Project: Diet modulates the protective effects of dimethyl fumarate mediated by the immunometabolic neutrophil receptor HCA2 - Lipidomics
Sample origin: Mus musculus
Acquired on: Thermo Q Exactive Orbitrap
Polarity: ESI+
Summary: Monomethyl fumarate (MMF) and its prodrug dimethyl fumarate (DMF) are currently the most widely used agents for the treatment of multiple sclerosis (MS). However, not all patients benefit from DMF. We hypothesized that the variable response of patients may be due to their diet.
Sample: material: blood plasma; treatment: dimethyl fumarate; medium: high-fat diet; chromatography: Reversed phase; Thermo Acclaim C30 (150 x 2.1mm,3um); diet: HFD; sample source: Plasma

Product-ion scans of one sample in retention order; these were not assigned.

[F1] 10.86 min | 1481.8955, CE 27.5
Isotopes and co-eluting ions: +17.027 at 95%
1461.5293 168
836.6874 162
532.4535 139
264.2687 459
262.2530 258
204.0871 999
186.0769 588
183.8985 141
177.0477 129
144.0664 265
138.0546 186

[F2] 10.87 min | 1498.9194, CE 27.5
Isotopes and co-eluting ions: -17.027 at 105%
1437.7079 332
321.6550 348
308.2099 320
264.2707 430
204.0878 999
186.0767 740
174.9580 327

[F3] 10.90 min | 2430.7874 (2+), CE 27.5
3523.2258 15
1643.1743 27
1622.2029 17
1621.2052 123
1620.2040 231
1609.9906 17
835.6016 19
834.5921 54
833.5886 200
832.5853 251
824.6230 71
812.6102 29
811.6052 245
810.6036 999
809.5895 29
808.5791 39
775.5209 33
774.5145 116
773.5122 168
749.5162 26
723.5010 20
651.5231 53
650.5219 150
649.5189 244
627.5334 20
625.5203 21
524.3776 16
341.3063 19

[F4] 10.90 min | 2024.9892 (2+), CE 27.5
1622.2107 37
1621.1964 127
1620.1991 195
993.6797 14
834.5985 14
833.5895 90
832.5854 111
825.6247 14
824.6184 66
812.6089 51
811.6064 362
810.6035 999
809.5975 14
808.5859 32
775.5261 15
774.5164 49
773.5114 75
749.5125 25
651.5275 21
650.5223 68
649.5184 122
627.5425 15
626.5217 15
625.5183 29
527.3353 13
526.3340 26
524.3717 17
341.3069 13

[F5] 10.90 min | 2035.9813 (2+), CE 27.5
1643.1804 45
1642.1849 61
1621.2168 37
1620.1992 44
834.5943 46
833.5880 381
832.5856 970
824.6282 50
811.6078 96
810.6025 339
809.5905 31
808.5825 45
775.5214 31
774.5145 245
773.5117 684
750.5159 21
749.5126 22
651.5209 49
650.5217 335
649.5187 999
628.5389 20
627.5361 77
626.5195 18
625.5195 31
526.3301 20
506.3654 22
489.2389 21
341.3040 30

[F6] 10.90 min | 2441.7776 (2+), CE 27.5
1644.1807 26
1643.1819 74
1642.1840 112
1621.2107 26
1620.2004 38
834.5897 57
833.5872 395
832.5853 999
825.6260 26
824.6218 70
811.6072 80
810.6031 238
809.5920 40
808.5856 102
775.5135 28
774.5146 233
773.5114 583
750.5136 34
749.5114 63
651.5233 47
650.5222 295
649.5187 777
628.5403 20
627.5312 57
626.5269 30
625.5195 63
489.2419 21
341.3080 19

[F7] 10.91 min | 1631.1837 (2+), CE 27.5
2527.5149 27
1631.1875 52
1620.1648 46
1226.3928 47
1202.0651 27
1092.1179 24
834.5963 30
833.5818 153
832.5848 715
832.4266 35
824.6269 32
821.6202 91
820.6248 104
811.6057 75
810.6039 324
808.5884 57
775.9817 24
774.5158 106
773.5114 572
749.5131 30
650.5228 209
649.5180 999
627.5407 67
625.5221 48
526.3328 55
506.3628 37
401.2262 26
341.3053 29

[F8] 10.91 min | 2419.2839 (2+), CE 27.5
3708.6511 150
1998.6735 114
1621.2053 119
1620.1960 146
1598.1979 117
1597.1957 115
1596.2036 152
1434.1206 126
834.5918 151
833.5873 405
832.5850 494
812.6151 159
811.6099 349
810.6052 999
774.5135 151
773.5167 304
726.4608 93
651.5278 110
650.5231 393
649.5178 410
556.8571 102
512.2357 90
507.5479 107
362.1996 83
333.0495 81

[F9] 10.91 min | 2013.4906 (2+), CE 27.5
3338.1052 132
1620.2150 138
1596.2216 103
834.6013 256
833.5890 509
832.5906 668
824.6288 96
811.6053 423
810.6045 999
786.6045 202
783.5756 116
782.5729 188
774.5162 372
773.5156 369
723.5034 143
651.5279 149
650.5215 445
649.5195 552
507.3844 66
436.1422 68
357.1577 63
286.9573 67

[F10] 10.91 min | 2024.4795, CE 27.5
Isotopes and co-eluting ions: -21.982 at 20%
842.4436 22
834.5804 32
833.5859 118
832.5811 207
810.6057 69
808.5933 28
782.5743 42
775.5208 39
774.5140 115
773.5125 195
749.5099 22
723.4973 32
651.5295 64
650.5209 276
649.5187 536
627.5383 35
625.5223 59
600.5120 28
599.5048 45
579.5222 19
577.5195 23
526.3317 19
507.4993 27
489.2375 21
341.3073 34
198.0899 78
184.0739 999
146.9823 163

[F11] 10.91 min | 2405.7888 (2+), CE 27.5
4395.8198 168
2185.2847 150
1620.1854 147
1185.0684 114
1118.9775 119
833.5933 241
832.5867 359
824.2729 132
812.6169 124
811.6127 190
810.6036 999
783.5705 152
774.5159 206
773.5137 246
760.5837 182
655.0184 117
650.5209 131
649.5198 356
441.0011 101
409.2628 115
337.5491 85

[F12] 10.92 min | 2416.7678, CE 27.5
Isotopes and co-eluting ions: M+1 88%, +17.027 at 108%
833.5902 165
832.5847 395
810.6113 67
774.5161 62
773.5122 350
650.5211 229
649.5195 760
559.9738 47
484.2615 54
407.1552 38
350.4976 40
266.7841 43
260.6234 37
198.0890 124
185.0768 37
184.0739 999

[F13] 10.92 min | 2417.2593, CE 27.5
1333.9071 39
834.5889 39
833.5853 142
832.5865 265
811.6141 52
810.6021 73
782.5720 81
774.5173 111
773.5106 291
723.4995 58
650.5269 166
649.6221 37
649.5183 524
627.5371 43
625.5146 49
599.5041 51
545.0664 37
298.1945 25
241.1161 24
212.8940 24
198.0892 108
189.9421 22
185.0771 41
184.0740 999
183.8794 25

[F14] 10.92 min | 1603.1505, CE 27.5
1527.9303 48
1501.5288 53
840.3647 55
622.2059 42
535.5099 41
348.4169 37
322.3357 36
293.6761 34
241.4690 32
185.0764 31
184.0739 999
179.5056 29
125.0001 25
112.2836 24

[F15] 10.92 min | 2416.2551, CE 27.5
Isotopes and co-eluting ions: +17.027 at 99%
2171.1577 72
2164.9629 79
1081.2147 68
833.5989 162
832.5895 382
812.1064 66
774.5085 110
773.5147 239
650.5287 277
649.5192 643
582.7086 68
438.6939 57
275.2911 48
237.1558 45
213.9651 46
198.0889 102
184.0738 999
174.9808 38

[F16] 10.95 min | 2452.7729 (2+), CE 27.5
1643.1735 40
1642.1886 77
834.5863 17
833.5878 233
832.5857 999
825.6148 13
824.6234 36
774.5156 142
773.5118 641
651.5272 16
650.5220 184
649.5189 968
628.5444 12
627.5377 77
526.3337 11
489.2386 21
469.2684 12
341.3051 21

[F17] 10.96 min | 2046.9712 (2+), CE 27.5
1644.1825 12
1643.1809 32
1642.1849 45
834.5913 31
833.5884 238
832.5854 872
824.6243 27
775.5182 18
774.5148 176
773.5118 577
651.5217 29
650.5220 276
649.5190 999
628.5465 24
627.5356 70
489.2385 27
341.3047 33

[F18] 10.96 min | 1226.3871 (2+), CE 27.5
1872.2062 28
1681.6438 29
833.5822 110
832.5831 244
811.6089 36
810.5952 124
809.5867 31
774.5214 90
773.5098 235
651.5361 29
650.5247 202
649.5197 557
627.5417 24
341.3046 58
198.0895 46
197.1241 16
185.0773 45
184.0740 999

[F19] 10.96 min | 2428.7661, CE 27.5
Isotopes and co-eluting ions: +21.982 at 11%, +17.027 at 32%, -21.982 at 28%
1643.2090 24
965.1287 20
834.5909 42
833.5891 205
832.5867 448
782.5637 106
775.5310 24
774.5159 142
773.5127 416
749.5104 26
724.5004 28
723.4996 52
651.5291 44
650.5216 369
649.5191 999
634.5618 18
628.5447 36
627.5388 66
625.5154 26
600.5081 34
599.5065 98
577.5218 27
574.0531 17
526.3284 20
489.2419 41
341.3069 40
198.0897 99
184.0743 178

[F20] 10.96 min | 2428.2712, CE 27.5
2282.2217 27
1797.9559 26
1596.7467 21
1557.3198 20
1419.1111 22
973.7277 21
833.5894 173
832.5844 478
783.5760 46
782.5693 100
775.5286 22
774.5134 150
773.5119 436
749.5182 29
724.4902 30
723.4955 75
651.5203 31
650.5220 306
649.5192 999
628.5456 34
627.5382 69
600.5119 26
599.5035 92
577.5184 27
489.2426 33
341.3072 47
198.0897 122
184.0740 121

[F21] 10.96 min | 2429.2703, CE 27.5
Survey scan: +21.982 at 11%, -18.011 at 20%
1935.0863 27
1399.5409 23
1350.8939 23
1250.2133 21
834.5955 55
833.5920 246
832.5864 455
808.5945 30
783.5687 45
782.5687 81
775.5237 66
774.5135 204
773.5128 451
724.4952 26
723.4941 56
651.5225 84
650.5221 466
649.5193 999
628.5443 40
627.5399 75
625.5209 40
600.5092 42
599.5007 120
577.5248 41
489.2357 35
341.3083 47
198.0894 117
184.0739 235

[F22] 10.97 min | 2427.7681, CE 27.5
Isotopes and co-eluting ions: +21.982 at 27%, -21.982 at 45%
1783.2943 29
1732.0750 35
1193.1061 34
834.6036 30
833.5851 133
832.5884 555
810.6135 31
783.5682 33
782.5718 82
774.5200 141
773.5112 485
723.5013 77
694.2894 26
650.5226 244
649.5192 999
627.5364 47
599.5081 81
489.2454 31
358.1020 20
341.3081 35
317.5131 24
253.8873 19
198.0896 108
184.0740 205

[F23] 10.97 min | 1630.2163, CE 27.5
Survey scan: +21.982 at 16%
832.5881 53
808.5788 35
773.5105 78
650.5287 51
649.5195 251
625.5105 39
616.7357 23
321.4224 23
198.0892 22
184.0740 999
170.1426 16
146.9913 15
146.9817 89
133.0574 12
124.9994 22
118.4918 12

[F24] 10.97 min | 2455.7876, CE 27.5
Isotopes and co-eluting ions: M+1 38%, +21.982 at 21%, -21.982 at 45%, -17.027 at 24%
1077.6445 20
1012.4306 21
835.5997 55
834.5911 150
833.5888 352
832.5858 405
776.5269 56
775.5181 172
774.5135 327
773.5115 383
652.5324 92
651.5258 316
650.5222 806
649.5190 999
649.4274 15
629.5487 29
628.5413 75
627.5362 75
548.3081 22
490.2495 17
489.2386 38
469.2740 19
342.3086 26
341.3062 46
333.2534 16
199.0928 17
198.0895 120
184.0740 179

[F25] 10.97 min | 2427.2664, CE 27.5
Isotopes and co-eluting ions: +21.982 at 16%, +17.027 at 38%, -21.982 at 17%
2256.3213 58
2204.4749 66
1731.7278 53
833.5903 85
832.5851 483
782.5683 111
774.5176 155
773.5124 552
650.5236 227
649.5188 999
599.5073 104
489.2398 47
214.9030 34
198.0897 113
192.6375 36
184.0738 256

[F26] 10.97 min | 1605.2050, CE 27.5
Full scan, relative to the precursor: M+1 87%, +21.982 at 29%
1599.5312 45
1146.8190 41
1054.6746 47
649.5212 110
332.4175 35
299.3657 31
198.0891 32
185.0769 87
184.0739 999
146.9820 80
124.9994 24
114.1112 19

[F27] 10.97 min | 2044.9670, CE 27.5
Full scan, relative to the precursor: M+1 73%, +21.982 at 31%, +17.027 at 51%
1904.1123 269
1382.0496 256
829.5728 334
789.4897 250
687.4525 235
650.5247 461
649.5184 999
622.6073 206
526.3344 704
506.3624 443
361.0357 234
298.7478 171
198.0890 436
184.0735 955
184.0600 137
173.2313 128
146.9819 278

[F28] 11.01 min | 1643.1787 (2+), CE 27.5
1643.1853 21
834.5787 25
833.5882 450
832.5854 666
824.6194 16
775.5211 21
774.5150 334
773.5113 606
651.5231 23
650.5221 543
649.5186 999
648.5669 13
628.5403 36
627.5366 66
548.3136 12
489.2377 26
469.2694 12
342.3076 13
341.3053 40

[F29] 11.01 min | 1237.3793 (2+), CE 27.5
1611.5552 11
833.5876 141
832.5857 477
832.4235 16
774.5146 151
773.5115 487
773.3005 10
651.5260 11
650.5225 253
649.5186 999
648.5721 17
628.5412 21
627.5364 94
489.2371 20
469.2722 16
341.3076 37
198.0883 22

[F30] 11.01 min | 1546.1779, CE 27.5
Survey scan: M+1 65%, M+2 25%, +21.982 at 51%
786.6016 25
784.0178 12
760.5908 20
439.1398 11
205.8716 10
198.0898 15
184.0977 16
184.0740 999
124.9997 29

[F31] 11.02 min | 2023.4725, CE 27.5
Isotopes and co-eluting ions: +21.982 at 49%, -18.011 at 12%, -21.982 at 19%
859.3195 25
834.5950 28
833.5894 112
832.5858 400
808.5845 180
782.5675 47
774.5184 113
773.5124 439
750.5139 38
749.5134 176
723.4951 26
651.5253 51
650.5251 250
649.5187 999
627.5363 90
626.5244 57
625.5184 347
610.0197 24
603.5405 84
599.5051 60
571.9861 23
519.3245 25
489.2410 32
469.2721 23
341.3059 46
198.0893 117
184.0737 114
146.9822 317

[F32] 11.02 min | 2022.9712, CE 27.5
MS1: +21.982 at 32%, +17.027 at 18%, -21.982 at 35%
1763.7533 49
1091.5760 46
833.5880 105
832.5875 407
809.5896 45
808.5914 196
774.5176 100
773.5131 461
749.5119 138
679.2173 39
650.5215 202
649.5182 999
627.5377 76
625.5204 368
603.5296 92
599.5116 66
506.3622 72
469.6212 39
453.1874 34
256.2282 29
198.0894 105
188.9373 25
186.1327 29
184.0735 162
153.0799 24
146.9822 326
143.6627 25

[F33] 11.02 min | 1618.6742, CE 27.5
860.1063 12
833.5902 35
832.5865 259
809.5938 29
808.5854 287
774.5068 51
773.5115 358
772.5706 11
750.5194 27
749.5115 338
651.5317 13
650.5227 112
649.5184 999
649.4221 13
628.5437 14
627.5383 80
626.5188 51
625.5188 661
604.5422 17
603.5373 183
506.3658 17
489.2433 28
469.2725 17
465.2412 18
341.3060 49
198.0893 81
184.0739 128
146.9822 537

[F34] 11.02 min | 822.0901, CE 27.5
185.0778 125
184.0741 999
125.0003 17
104.1077 14
91.9541 40
91.9477 18
86.0968 51
60.0811 12

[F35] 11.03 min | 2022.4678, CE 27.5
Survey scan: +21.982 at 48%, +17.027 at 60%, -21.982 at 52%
858.2637 164
832.5918 421
808.5840 242
773.5187 561
749.5135 267
649.5208 999
634.4019 159
626.5239 180
625.5206 427
603.5399 170
598.0030 146
506.3647 153
475.9738 140
461.7437 124
448.1333 126
380.4485 136
371.6439 142
338.7600 146
297.1870 112
205.2674 95
198.0903 318
186.7792 105
184.0743 536
146.9822 658

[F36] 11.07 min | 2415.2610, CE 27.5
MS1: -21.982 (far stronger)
2020.8418 436
1306.9098 413
1039.6351 396
808.5925 999
749.5073 459
625.5230 759
198.8527 231
198.0883 314
187.3047 211
184.0732 837

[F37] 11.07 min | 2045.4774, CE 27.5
1673.7498 908
1546.3492 908
1491.1143 999
559.4154 931
488.6873 738
309.2286 647
265.0319 538
184.0752 769

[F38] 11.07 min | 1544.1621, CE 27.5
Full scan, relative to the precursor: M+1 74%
1479.2302 59
929.1111 62
553.0415 47
481.0427 51
329.1328 42
222.8114 45
220.9380 39
184.0739 999
180.4934 30
170.6793 32
115.2126 41
107.2386 29

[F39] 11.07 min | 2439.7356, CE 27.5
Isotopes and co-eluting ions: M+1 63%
1099.9319 999
553.0225 970
328.6728 784
235.5267 687

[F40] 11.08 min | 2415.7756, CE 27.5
1263.7573 342
1078.9904 286
833.6268 299
809.5891 503
808.5876 999
750.5248 516
749.5145 665
693.4984 293
676.4525 256
649.5161 295
626.5285 458
625.5187 915
592.5057 249
550.5096 228
412.3000 272
234.7491 205
184.0733 412

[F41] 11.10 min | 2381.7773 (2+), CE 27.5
1596.1819 36
1595.1829 81
1594.1882 66
832.5930 10
810.5923 79
809.5886 437
808.5851 999
801.6190 23
800.6192 42
786.6038 41
751.5146 40
750.5149 221
749.5118 557
627.5248 33
626.5222 242
625.5187 599
604.5400 38
603.5367 121
465.2386 16

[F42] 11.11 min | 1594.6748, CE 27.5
809.5880 67
808.5845 469
750.5171 65
749.5115 502
626.5221 112
625.5183 999
604.5393 26
603.5367 257
524.3129 12
506.3634 13
469.2699 19
465.2405 36
263.2372 12
198.0895 57
188.0083 11
184.0738 116
146.9822 493

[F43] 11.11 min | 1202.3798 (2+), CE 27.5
1253.8018 53
810.5967 158
809.5924 441
808.5847 668
751.5175 58
750.5154 408
749.5125 537
627.5295 78
626.5222 600
625.6172 46
625.5189 999
604.5429 105
603.5361 235
528.5256 40
221.1401 29
193.0475 33
184.0741 122

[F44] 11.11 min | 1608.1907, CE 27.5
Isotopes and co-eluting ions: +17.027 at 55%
1477.5797 119
1109.5260 98
1106.0261 91
1097.5115 105
808.5858 157
750.5141 125
749.5097 137
649.5274 166
626.5256 208
625.5168 329
435.8412 83
419.0445 78
342.9427 67
198.0875 79
184.0741 999
146.9816 299
136.4908 55
117.1551 42

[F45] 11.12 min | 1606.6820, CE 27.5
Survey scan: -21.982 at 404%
808.5964 134
749.5164 149
650.5247 68
649.5213 172
625.5159 360
495.3717 70
474.0710 61
461.0396 62
458.7755 56
374.1403 57
272.2154 49
217.8298 57
193.3977 42
184.0739 999
155.1706 37
146.9818 214
138.3132 35
115.5703 34

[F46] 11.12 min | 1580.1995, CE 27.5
969.2385 40
671.1171 54
590.9557 41
418.1766 36
390.2433 39
188.2077 26
184.0740 999
172.8768 33
149.2133 29
124.9999 24

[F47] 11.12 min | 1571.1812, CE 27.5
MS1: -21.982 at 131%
786.6012 56
198.0895 15
184.0739 999
125.0002 27

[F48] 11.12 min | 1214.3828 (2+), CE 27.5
2317.4246 366
1170.0807 374
1034.2488 321
809.5845 398
808.5916 462
749.5175 402
674.5734 314
650.5255 415
649.5188 482
627.5242 401
626.5244 507
625.5198 999
415.8810 239
269.3622 291
241.0886 246
209.9370 225
208.5511 250
206.0599 277
205.7764 207
184.0728 203

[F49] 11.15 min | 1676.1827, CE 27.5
786.6353 59
354.4728 43
313.6471 49
303.3203 46
237.2542 45
185.0784 57
184.0738 999
125.0006 29
123.3066 26

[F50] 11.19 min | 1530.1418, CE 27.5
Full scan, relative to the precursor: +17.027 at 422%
977.8231 35
890.5235 41
585.5090 31
486.8763 29
311.4521 34
184.0739 999
180.2773 27
158.4990 33
155.0587 26
137.0398 29
136.1504 27
133.7552 32
125.5492 32
125.0002 29
117.0072 29
106.3584 27
106.2586 26

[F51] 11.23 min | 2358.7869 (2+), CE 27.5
2150.6926 12
1600.6355 11
1574.1969 27
1573.2012 132
1572.1986 270
1321.5242 11
826.6891 11
809.5897 16
808.5861 23
800.6167 55
788.6172 14
787.6068 254
786.6030 999
625.5200 21
603.5347 11
553.5146 10
524.3738 17
507.5498 11
416.0106 10
403.7145 10
